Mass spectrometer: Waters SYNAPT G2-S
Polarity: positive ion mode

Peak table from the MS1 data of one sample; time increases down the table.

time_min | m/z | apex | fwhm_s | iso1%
18.74 | 788.596 | 4.5e2 | 66 | -
18.74 | 834.741 | 4.1e2 | 17 | -
18.80 | 137.046 | 2.1e3 | 41 | -
18.80 | 614.180 | 1.9e3 | 222 | -
18.80 | 241.235 | 1.6e3 | 218 | -
18.80 | 520.331 | 9.8e2 | 169 | -
18.80 | 445.081 | 6.5e2 | 54 | -
18.80 | 751.521 | 6.4e2 | 74 | -
18.80 | 417.028 | 5.9e2 | 24 | -
18.80 | 298.348 | 5.6e2 | 24 | -
18.80 | 631.104 | 5.5e2 | 34 | -
18.80 | 696.652 | 5.3e2 | 37 | -
18.80 | 681.491 | 4.9e2 | 29 | -
18.80 | 540.442 | 4.8e2 | 49 | -
18.88 | 225.196 | 7.5e2 | 251 | -
18.88 | 752.630 | 5.8e2 | 53 | -
18.88 | 391.341 | 5.6e2 | 29 | -
18.88 | 590.425 | 5.2e2 | 95 | -
18.88 | 413.269 | 4.9e2 | 71 | -
18.88 | 105.034 | 4.1e2 | 42 | -
18.94 | 664.454 | 2.3e3 | 251 | -
18.94 | 347.181 | 9.0e2 | 58 | -
18.94 | 519.141 | 7.9e2 | 32 | -
18.94 | 556.438 | 7.7e2 | 159 | -
18.94 | 223.217 | 7.5e2 | 217 | -
18.94 | 277.188 | 5.8e2 | 41 | -
18.94 | 764.543 | 5.6e2 | 41 | -
18.94 | 395.167 | 5.2e2 | 44 | -
18.94 | 282.278 | 4.7e2 | 78 | -
18.94 | 825.769 | 4.6e2 | 58 | -
18.94 | 759.548 | 4.5e2 | 46 | -
18.94 | 228.269 | 4.3e2 | 61 | -
19.02 | 706.130 | 2.0e3 | 173 | -
19.02 | 296.294 | 2.0e3 | 246 | -
19.02 | 170.165 | 1.3e3 | 112 | -
19.02 | 153.139 | 1.2e3 | 149 | -
19.02 | 182.173 | 7.6e2 | 247 | -
19.02 | 533.343 | 7.3e2 | 107 | -
19.02 | 264.195 | 6.4e2 | 110 | -
19.02 | 605.394 | 5.5e2 | 78 | -
19.02 | 327.965 | 5.3e2 | 41 | -
19.02 | 628.494 | 5.3e2 | 44 | -
19.02 | 313.324 | 4.8e2 | 29 | -
19.02 | 262.181 | 4.7e2 | 54 | -
19.02 | 252.206 | 4.5e2 | 44 | -
19.02 | 136.112 | 4.0e2 | 37 | -
19.08 | 399.249 | 1.5e3 | 235 | -
19.08 | 363.309 | 8.2e2 | 259 | -
19.08 | 816.634 | 7.7e2 | 74 | -
19.08 | 289.141 | 7.1e2 | 102 | -
19.08 | 603.532 | 5.9e2 | 61 | -
19.08 | 776.574 | 5.6e2 | 20 | -
19.08 | 794.719 | 4.8e2 | 103 | -
19.08 | 137.108 | 3.7e2 | 25 | -
19.08 | 173.079 | 3.6e2 | 37 | -
19.16 | 210.185 | 1.2e3 | 151 | -
19.16 | 312.362 | 9.1e2 | 140 | -
19.16 | 328.207 | 8.2e2 | 83 | -
19.16 | 614.484 | 4.6e2 | 20 | -
19.16 | 154.124 | 4.2e2 | 37 | -
19.16 | 834.752 | 3.7e2 | 29 | -
19.22 | 124.087 | 1.2e3 | 227 | -
19.22 | 311.204 | 9.3e2 | 139 | -
19.22 | 815.643 | 8.9e2 | 86 | -
19.22 | 227.200 | 8.6e2 | 206 | -
19.22 | 374.339 | 8.5e2 | 93 | -
19.22 | 820.739 | 5.2e2 | 108 | -
19.22 | 470.576 | 4.8e2 | 20 | -
19.22 | 789.608 | 4.8e2 | 54 | -
19.28 | 166.159 | 9.8e2 | 156 | -
19.28 | 268.163 | 9.5e2 | 147 | -
19.28 | 212.201 | 6.7e2 | 135 | -
19.28 | 822.750 | 6.5e2 | 124 | -
19.28 | 325.328 | 6.4e2 | 156 | -
19.28 | 166.134 | 6.0e2 | 215 | -
19.28 | 793.674 | 5.7e2 | 32 | -
19.28 | 503.301 | 5.6e2 | 86 | -
19.28 | 829.657 | 5.3e2 | 78 | -
19.28 | 746.555 | 5.1e2 | 41 | -
19.28 | 335.166 | 3.6e2 | 29 | -
19.36 | 322.212 | 1.3e3 | 185 | -
19.36 | 239.149 | 7.6e2 | 136 | -
19.36 | 512.416 | 6.9e2 | 156 | -
19.36 | 752.639 | 6.6e2 | 54 | -
19.36 | 808.740 | 6.1e2 | 32 | -
19.36 | 110.072 | 4.9e2 | 86 | -
19.36 | 633.107 | 4.3e2 | 46 | -
19.36 | 304.742 | 4.3e2 | 49 | -
19.36 | 836.768 | 4.0e2 | 70 | -
19.42 | 368.424 | 2.1e3 | 128 | -
19.42 | 309.189 | 8.6e2 | 78 | -
19.42 | 621.393 | 8.3e2 | 42 | -
19.42 | 193.144 | 8.0e2 | 161 | -
19.42 | 824.762 | 5.3e2 | 66 | -
19.42 | 496.418 | 4.9e2 | 37 | -
19.42 | 236.163 | 4.6e2 | 36 | -
19.42 | 193.036 | 4.3e2 | 34 | -
19.42 | 686.545 | 4.2e2 | 37 | -
19.42 | 329.192 | 3.7e2 | 44 | -
19.42 | 385.378 | 3.3e2 | 46 | -
